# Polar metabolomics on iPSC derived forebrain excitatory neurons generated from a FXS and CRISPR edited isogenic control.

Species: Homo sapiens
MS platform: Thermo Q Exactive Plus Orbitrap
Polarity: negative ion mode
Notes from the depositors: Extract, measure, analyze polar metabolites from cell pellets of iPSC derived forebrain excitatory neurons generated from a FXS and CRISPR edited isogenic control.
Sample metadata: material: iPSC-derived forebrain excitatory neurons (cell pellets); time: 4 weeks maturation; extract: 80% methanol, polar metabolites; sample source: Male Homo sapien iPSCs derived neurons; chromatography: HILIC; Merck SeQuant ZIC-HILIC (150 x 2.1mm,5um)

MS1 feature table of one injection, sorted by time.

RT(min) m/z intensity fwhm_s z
4.98 215.068 9.0e4 26 -
4.98 391.126 7.2e4 12 1
4.98 141.020 7.0e4 36 -
4.98 124.039 6.7e4 45 -
4.98 194.905 6.5e4 38 -
4.98 208.062 5.9e4 59 -
4.98 165.068 5.9e4 10 -
4.98 139.006 5.8e4 17 -
4.98 140.071 5.8e4 36 -
4.98 268.096 5.6e4 51 -
4.98 129.045 5.3e4 13 -
4.98 103.039 4.8e4 12 -
4.98 176.093 4.8e4 39 -
4.98 145.059 4.3e4 9 -
4.98 107.031 4.0e4 7 -
4.98 408.142 3.4e4 10 -
4.98 229.092 3.3e4 4 -
4.98 578.187 3.1e4 12 1
4.99 338.037 1.2e5 17 -
4.99 457.097 4.0e4 16 -
5.01 117.020 2.3e5 26 -
5.01 219.088 1.0e5 72 -
5.01 180.077 1.0e5 61 -
5.01 72.008 7.3e4 136 -
5.01 207.088 6.9e4 107 -
5.01 197.057 6.7e4 119 -
5.01 136.998 6.6e4 59 -
5.01 155.045 6.1e4 26 -
5.01 192.077 5.8e4 43 -
5.01 96.044 5.6e4 69 -
5.01 168.041 5.2e4 42 -
5.01 124.014 5.1e4 14 -
5.01 167.107 4.9e4 30 -
5.01 188.046 4.7e4 9 -
5.01 201.041 4.6e4 62 -
5.01 152.082 4.5e4 12 -
5.01 211.062 4.5e4 13 -
5.01 217.109 4.3e4 9 -
5.01 92.013 4.2e4 26 -
5.01 113.023 4.2e4 39 -
